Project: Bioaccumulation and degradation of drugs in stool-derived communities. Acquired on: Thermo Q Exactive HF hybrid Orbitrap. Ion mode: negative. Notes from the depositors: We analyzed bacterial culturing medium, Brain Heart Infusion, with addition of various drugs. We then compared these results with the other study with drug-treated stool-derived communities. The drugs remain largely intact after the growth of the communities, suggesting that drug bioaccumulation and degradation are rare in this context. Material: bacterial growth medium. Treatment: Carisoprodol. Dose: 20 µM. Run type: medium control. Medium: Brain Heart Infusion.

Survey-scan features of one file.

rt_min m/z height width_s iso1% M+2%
0.76 315.156 1.5e5 7 - -
0.76 371.183 1.4e5 3 - -
0.76 341.005 1.3e5 8 - -
0.77 183.129 1.1e6 4 - -
0.77 216.930 4.2e5 3 - -
0.77 147.026 3.1e5 4 - -
0.77 132.867 1.7e5 11 - -
0.77 230.960 1.7e5 2 - -
0.77 209.093 1.5e5 5 - -
0.77 289.074 1.4e5 2 - -
0.78 253.002 1.5e6 3 - -
0.78 87.044 9.5e5 2 - -
0.78 411.103 4.8e5 3 - -
0.78 138.055 4.1e5 13 - -
0.78 290.034 4.0e5 5 - -
0.78 237.041 2.7e5 4 - -
0.78 173.056 2.2e5 3 - -
0.78 293.055 1.8e5 5 - -
0.78 142.995 1.6e5 5 - -
0.78 434.198 1.4e5 2 - -
0.78 221.012 1.3e5 7 - -
0.78 174.077 1.5e6 2 - -
0.78 358.167 3.0e5 2 - -
0.78 303.084 2.8e5 7 - -
0.78 348.170 1.6e5 3 - -
0.79 376.157 1.1e6 3 16 -
0.79 208.061 3.9e5 7 - -
0.79 496.283 3.5e5 3 - -
0.79 297.075 2.7e5 7 - -
0.79 370.016 2.0e5 5 - -
0.79 154.050 2.0e5 7 - -
0.79 94.029 1.3e5 6 - -
0.80 389.154 8.3e5 3 21 -
0.80 201.088 7.1e5 5 - -
0.80 153.041 6.9e5 3 - -
0.80 255.135 6.8e5 5 - -
0.80 232.119 5.4e5 3 - -
0.80 467.097 3.8e5 2 - -
0.80 366.166 3.7e5 3 - -
0.80 189.040 3.5e5 7 - -
0.80 317.125 3.5e5 3 32 -
0.80 324.010 3.4e5 5 - -
0.80 156.030 3.4e5 3 - -
0.80 325.141 3.2e5 6 - -
0.80 195.077 3.2e5 4 - -
0.80 420.182 2.8e5 3 - -
0.80 184.079 2.5e5 6 - -
0.80 214.072 2.2e5 5 - -
0.80 372.183 1.9e5 3 - -
0.80 134.864 1.7e5 6 - -
0.80 311.125 1.6e5 4 - -
0.80 245.049 1.5e5 4 - -
0.80 415.168 1.5e5 2 - -
0.80 196.061 1.5e6 4 9 -
0.80 309.101 1.4e6 3 12 -
0.80 301.141 9.7e5 5 15 -
0.80 219.059 7.1e5 4 20 31
0.80 329.013 6.8e5 5 - -
0.80 251.070 6.3e5 6 - -
0.80 362.141 5.6e5 2 - -
0.80 283.007 3.9e5 4 - -
0.80 248.060 3.5e5 5 - -
0.80 184.080 3.3e5 5 - -
0.80 441.168 2.8e5 3 - -
0.80 269.151 2.4e5 8 - -
0.80 394.199 2.2e5 4 - -
0.80 413.209 2.1e5 3 - -
0.80 509.209 2.0e5 3 - -
0.80 345.135 2.0e5 4 - -
0.80 260.078 1.9e5 5 - -
0.80 183.780 1.8e5 5 - -
0.80 182.388 1.8e5 5 - -
0.80 331.022 1.8e5 5 - -
0.80 187.061 1.6e5 7 - -
0.80 212.056 1.6e5 10 - -
0.80 281.115 1.6e5 7 - -
0.80 239.104 1.6e5 10 - -
0.80 354.082 1.5e5 5 - -
0.81 374.144 8.9e5 4 21 -
0.81 295.110 5.4e5 3 - -
0.81 227.089 3.4e5 3 - -
0.81 233.012 3.3e5 4 - -
0.81 232.028 3.2e5 2 - -
0.81 266.115 2.7e5 4 - -
0.81 157.050 2.4e5 2 - -
0.81 229.083 2.3e5 5 - -
0.81 289.120 1.6e5 11 - -
0.81 154.087 1.5e5 7 - -
0.81 165.075 1.4e5 8 - -
0.81 150.055 1.3e5 9 - -
0.81 427.224 1.3e5 2 - -
0.82 216.088 1.4e6 7 11 -
0.82 84.950 1.2e6 8 - -
0.82 151.006 9.0e5 5 - -
0.82 283.130 7.4e5 11 - -
0.82 331.156 7.3e5 3 - -
0.82 328.157 4.3e5 4 - -
0.82 410.210 3.4e5 3 - -
0.82 197.056 3.0e5 5 - -
0.82 226.018 2.6e5 8 - -
0.82 179.034 2.2e5 7 - -
0.82 491.252 2.2e5 4 - -
0.82 272.114 1.8e5 6 - -
0.82 173.002 1.7e5 13 - -
0.82 172.991 1.7e5 6 - -
0.82 154.014 1.6e5 5 - -
0.82 192.023 1.4e5 13 - -
0.82 480.172 1.0e6 3 21 -
0.82 243.135 7.8e5 6 16 -
0.82 112.016 6.1e5 4 - -
0.82 194.045 5.2e5 5 - -
0.82 425.209 4.7e5 5 - -
0.82 357.167 4.6e5 6 - -
0.82 182.028 3.6e5 10 - -
0.82 246.991 3.4e5 3 - -
0.82 424.225 2.9e5 2 - -
0.82 257.078 2.8e5 5 - -
0.82 171.029 2.7e5 6 - -
0.82 157.014 2.2e5 3 - -
0.82 316.119 2.0e5 5 - -
0.82 247.109 1.9e5 5 - -
0.82 304.048 1.8e5 5 - -
0.82 439.257 1.8e5 7 - -
0.82 179.038 1.7e5 4 - -
0.82 72.774 1.6e5 3 - -
0.82 538.294 1.6e5 2 - -
0.82 234.044 1.4e5 2 - -
0.82 242.067 1.4e5 5 - -
0.82 353.024 1.3e5 18 - -
0.83 342.203 1.1e6 7 18 -
0.83 200.056 4.7e5 2 - -
0.83 303.099 3.8e5 5 - -
0.83 168.066 2.4e5 6 - -
0.83 230.067 2.1e5 4 - -
0.83 282.019 1.9e5 2 - -
0.83 444.156 1.8e5 2 - -
0.83 228.088 1.7e5 13 - -
0.83 252.037 1.6e5 5 - -
0.83 72.775 1.6e5 3 - -
0.83 315.922 1.5e5 7 - -
0.83 218.997 1.3e5 6 - -
0.84 231.077 9.7e5 5 21 -
0.84 425.173 5.6e5 3 - -
0.84 148.043 3.6e5 8 - -
0.84 256.950 3.5e5 3 - -
0.84 262.097 3.1e5 5 - -
0.84 290.107 2.4e5 5 - -
0.84 215.053 1.9e5 3 - -
0.84 246.044 1.9e5 7 - -
0.84 321.110 1.7e5 6 - -
0.84 172.066 1.6e5 4 - -
0.84 166.982 1.6e5 5 - -
0.84 335.127 1.5e5 2 - -
0.84 155.001 1.5e5 5 - -
0.84 173.926 1.4e5 6 - -
0.84 260.114 1.4e5 4 - -
0.84 229.119 1.3e6 9 13 -
0.84 194.996 6.9e5 7 - -
0.84 254.067 6.3e5 3 - -
0.84 173.062 4.1e5 5 - -
0.84 276.112 3.5e5 12 - -
0.84 215.067 3.2e5 3 - -
0.84 334.056 3.1e5 5 - -
0.84 102.019 3.1e5 5 - -
0.84 217.065 2.4e5 5 - -
0.84 149.024 2.4e5 4 - -
0.84 467.081 2.4e5 2 - -
0.84 119.036 2.3e5 2 - -
0.84 297.109 2.2e5 4 - -
0.84 432.145 2.1e5 3 - -
0.84 239.997 2.0e5 4 - -
0.84 194.988 1.8e5 24 - -
0.84 446.291 1.6e5 6 - -
0.84 274.130 1.6e5 7 - -
0.84 160.935 1.5e5 5 - -
0.84 447.192 1.4e5 3 - -
0.85 115.039 1.5e6 8 - -
0.85 332.059 7.8e5 5 - -
0.85 389.052 6.7e5 7 - -
0.85 182.045 6.5e5 9 - -
0.85 253.083 5.1e5 3 - -
0.85 102.948 3.6e5 10 - -
0.85 237.088 2.9e5 2 - -
0.85 357.130 1.3e5 3 - -
0.86 325.120 1.2e6 5 18 -
0.86 134.046 9.9e5 4 - -
0.86 114.019 7.7e5 5 - -
0.86 129.019 5.3e5 4 - -
0.86 186.077 4.8e5 9 - -
0.86 257.067 4.7e5 7 - -
0.86 288.109 4.2e5 4 - -
0.86 143.046 2.3e5 4 - -
0.86 241.138 2.1e5 2 - -
0.86 199.072 2.1e5 9 - -
0.86 286.177 1.7e5 4 - -
0.86 263.035 1.5e5 5 - -
0.86 227.117 1.4e5 3 - -
0.86 273.146 1.3e5 6 - -
0.87 241.049 4.6e5 2 - -
0.87 296.082 4.4e5 5 - -
